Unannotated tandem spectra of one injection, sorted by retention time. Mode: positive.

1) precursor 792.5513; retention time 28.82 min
| m/z | rel. int. |
|---|---|
| 86.0751 | 6 |
| 184.0520 | 100 |
| 185.0240 | 8 |
| 186.0510 | 8 |
| 314.3750 | 17 |
| 651.6200 | 5 |
| 733.5651 | 5 |
| 775.3650 | 11 |

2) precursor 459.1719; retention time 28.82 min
| m/z | rel. int. |
|---|---|
| 148.9851 | 48 |
| 159.0400 | 82 |
| 221.0760 | 25 |
| 222.0700 | 33 |
| 225.0830 | 41 |
| 226.0750 | 48 |
| 239.0310 | 44 |
| 240.0191 | 24 |
| 298.9910 | 28 |
| 383.4030 | 100 |

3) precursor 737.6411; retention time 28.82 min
| m/z | rel. int. |
|---|---|
| 103.9810 | 4 |
| 184.0710 | 100 |
| 185.0900 | 11 |
| 186.0580 | 6 |
| 551.2450 | 4 |
| 552.2490 | 4 |
| 608.4860 | 5 |

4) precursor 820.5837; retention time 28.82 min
| m/z | rel. int. |
|---|---|
| 86.0820 | 7 |
| 184.0551 | 100 |
| 184.9841 | 3 |
| 637.6300 | 10 |
| 761.6390 | 16 |

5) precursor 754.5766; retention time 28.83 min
| m/z | rel. int. |
|---|---|
| 86.0620 | 4 |
| 184.0600 | 100 |
| 185.0580 | 29 |
| 186.0730 | 12 |
| 570.5500 | 8 |

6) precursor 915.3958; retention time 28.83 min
| m/z | rel. int. |
|---|---|
| 86.0380 | 24 |
| 142.1341 | 94 |
| 184.0390 | 100 |
| 306.1651 | 37 |
| 633.3810 | 31 |
| 686.5820 | 55 |
| 771.6981 | 24 |
| 792.4380 | 27 |
| 792.8450 | 23 |
| 869.6230 | 51 |

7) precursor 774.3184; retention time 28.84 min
| m/z | rel. int. |
|---|---|
| 146.9891 | 6 |
| 183.9731 | 100 |
| 184.9830 | 6 |
| 314.2600 | 5 |
| 315.3011 | 22 |
| 316.3151 | 21 |
| 385.1350 | 6 |
| 593.5881 | 12 |
| 652.6860 | 6 |
| 717.5840 | 7 |

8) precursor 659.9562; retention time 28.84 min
| m/z | rel. int. |
|---|---|
| 314.2941 | 12 |
| 381.7860 | 18 |
| 409.9271 | 41 |
| 451.7740 | 29 |
| 480.6920 | 19 |
| 508.4710 | 11 |
| 508.8570 | 50 |
| 522.7610 | 14 |
| 535.8900 | 100 |
| 617.8561 | 69 |

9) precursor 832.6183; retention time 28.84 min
| m/z | rel. int. |
|---|---|
| 86.0741 | 18 |
| 146.9771 | 18 |
| 184.0791 | 92 |
| 341.2910 | 5 |
| 489.1720 | 3 |
| 627.6381 | 12 |
| 649.5671 | 100 |
| 773.6110 | 44 |
| 832.6260 | 27 |

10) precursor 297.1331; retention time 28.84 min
| m/z | rel. int. |
|---|---|
| 54.9540 | 48 |
| 57.0790 | 30 |
| 69.0120 | 20 |
| 72.9770 | 25 |
| 81.0561 | 31 |
| 91.0920 | 26 |
| 225.1030 | 44 |
| 227.0650 | 100 |
| 280.9560 | 17 |
| 282.9460 | 28 |

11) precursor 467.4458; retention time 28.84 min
| m/z | rel. int. |
|---|---|
| 56.9030 | 17 |
| 67.0200 | 91 |
| 71.0400 | 17 |
| 81.0720 | 8 |
| 94.9790 | 48 |
| 113.0871 | 100 |
| 131.1161 | 23 |
| 355.4160 | 8 |
| 383.4600 | 8 |
| 397.6970 | 9 |

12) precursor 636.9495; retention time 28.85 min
| m/z | rel. int. |
|---|---|
| 97.0910 | 7 |
| 263.2491 | 7 |
| 337.2780 | 80 |
| 339.3430 | 100 |
| 384.6570 | 8 |
| 428.7820 | 12 |
| 470.7980 | 12 |
| 512.8591 | 12 |
| 581.2330 | 16 |
| 601.5601 | 61 |

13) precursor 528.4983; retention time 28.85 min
| m/z | rel. int. |
|---|---|
| 56.9591 | 8 |
| 71.0221 | 7 |
| 85.9750 | 22 |
| 88.9290 | 11 |
| 97.0460 | 11 |
| 104.0380 | 78 |
| 184.0730 | 100 |
| 378.1660 | 7 |
| 469.0610 | 12 |
| 510.2661 | 16 |

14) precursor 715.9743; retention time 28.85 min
| m/z | rel. int. |
|---|---|
| 184.0841 | 67 |
| 339.2920 | 31 |
| 385.6541 | 77 |
| 427.7160 | 87 |
| 442.8460 | 39 |
| 469.8550 | 46 |
| 511.8921 | 100 |
| 515.8361 | 40 |
| 579.9510 | 94 |
| 592.7570 | 46 |

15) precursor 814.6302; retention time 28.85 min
| m/z | rel. int. |
|---|---|
| 183.9150 | 100 |
| 185.9320 | 6 |

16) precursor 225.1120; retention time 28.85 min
| m/z | rel. int. |
|---|---|
| 55.0131 | 100 |
| 56.8960 | 5 |
| 68.9151 | 4 |
| 79.0161 | 13 |
| 81.0441 | 37 |
| 104.9670 | 33 |
| 146.9411 | 6 |
| 197.1200 | 3 |

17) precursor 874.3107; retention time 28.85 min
| m/z | rel. int. |
|---|---|
| 184.1320 | 13 |
| 314.3780 | 65 |
| 315.3300 | 100 |

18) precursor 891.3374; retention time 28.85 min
| m/z | rel. int. |
|---|---|
| 86.0330 | 4 |
| 183.9630 | 8 |
| 314.2930 | 70 |
| 314.8880 | 3 |
| 315.3380 | 100 |
| 624.5500 | 5 |
| 748.5830 | 6 |
| 807.5840 | 5 |
| 875.3250 | 19 |

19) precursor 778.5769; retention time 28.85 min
| m/z | rel. int. |
|---|---|
| 146.9411 | 34 |
| 184.0571 | 100 |
| 185.0550 | 27 |
| 359.3330 | 23 |
| 387.3391 | 72 |
| 392.2360 | 22 |
| 595.5541 | 29 |
| 637.6741 | 17 |
| 654.5571 | 23 |
| 719.5291 | 16 |

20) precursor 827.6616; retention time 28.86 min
| m/z | rel. int. |
|---|---|
| 86.0360 | 5 |
| 184.0840 | 100 |
| 185.0170 | 24 |
| 186.1200 | 10 |

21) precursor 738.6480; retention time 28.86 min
| m/z | rel. int. |
|---|---|
| 86.0730 | 5 |
| 184.0741 | 100 |
| 185.0140 | 28 |
| 186.0880 | 9 |
| 313.1500 | 4 |
| 599.5890 | 14 |
| 681.5940 | 5 |

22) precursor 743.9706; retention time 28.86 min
| m/z | rel. int. |
|---|---|
| 184.0970 | 100 |
| 185.0810 | 12 |
| 412.7140 | 16 |
| 413.1151 | 9 |
| 454.7711 | 25 |
| 469.7150 | 11 |
| 496.8181 | 19 |
| 511.9070 | 27 |
| 538.8880 | 39 |
| 620.9230 | 42 |

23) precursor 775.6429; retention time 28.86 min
| m/z | rel. int. |
|---|---|
| 86.1171 | 12 |
| 146.9951 | 25 |
| 184.0640 | 100 |
| 185.0701 | 16 |
| 314.3670 | 45 |
| 315.3200 | 88 |
| 570.6271 | 16 |
| 592.5961 | 38 |
| 651.6580 | 44 |
| 716.5521 | 24 |

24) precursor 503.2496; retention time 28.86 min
| m/z | rel. int. |
|---|---|
| 166.9530 | 14 |
| 254.9700 | 16 |
| 268.8930 | 9 |
| 279.1260 | 9 |
| 299.0070 | 11 |
| 337.0821 | 62 |
| 339.1450 | 14 |
| 344.9051 | 12 |
| 419.1700 | 100 |
| 421.1410 | 49 |

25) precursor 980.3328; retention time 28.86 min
| m/z | rel. int. |
|---|---|
| 90.9750 | 10 |
| 239.1270 | 10 |
| 281.0790 | 10 |
| 284.9521 | 30 |
| 299.0430 | 64 |
| 355.1070 | 100 |
| 359.0490 | 56 |
| 415.4561 | 13 |
| 429.0280 | 14 |
| 429.3400 | 7 |

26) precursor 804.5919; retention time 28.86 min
| m/z | rel. int. |
|---|---|
| 146.9330 | 18 |
| 184.0921 | 43 |
| 185.0941 | 6 |
| 313.2630 | 6 |
| 387.2740 | 7 |
| 495.3200 | 6 |
| 551.3300 | 4 |
| 599.5460 | 11 |
| 621.5151 | 100 |
| 745.5571 | 28 |

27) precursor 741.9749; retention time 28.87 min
| m/z | rel. int. |
|---|---|
| 184.0611 | 100 |
| 185.0551 | 16 |
| 186.0260 | 11 |
| 268.3190 | 16 |
| 382.8310 | 9 |
| 410.7411 | 9 |
| 494.6850 | 9 |
| 509.9490 | 11 |
| 536.9120 | 39 |
| 618.9880 | 15 |

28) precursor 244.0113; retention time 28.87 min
| m/z | rel. int. |
|---|---|
| 54.9391 | 100 |
| 72.9530 | 25 |
| 112.0300 | 6 |
| 159.9570 | 22 |
| 162.9050 | 5 |
| 187.8610 | 5 |
| 188.2020 | 6 |
| 198.1921 | 11 |
| 215.9520 | 9 |
| 226.0800 | 7 |

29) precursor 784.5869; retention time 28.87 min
| m/z | rel. int. |
|---|---|
| 183.8600 | 100 |

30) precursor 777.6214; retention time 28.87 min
| m/z | rel. int. |
|---|---|
| 86.0281 | 5 |
| 146.9740 | 17 |
| 184.0720 | 100 |
| 185.1190 | 15 |
| 572.6141 | 3 |
| 594.5760 | 8 |
| 631.5950 | 6 |
| 653.5220 | 27 |
| 718.5850 | 6 |
| 760.3090 | 4 |

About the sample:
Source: Homo sapiens
Instrument: Orbitrap Eclipse
Material: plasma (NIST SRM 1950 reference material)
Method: MS/MS in quadrupole linear ion trap
Study: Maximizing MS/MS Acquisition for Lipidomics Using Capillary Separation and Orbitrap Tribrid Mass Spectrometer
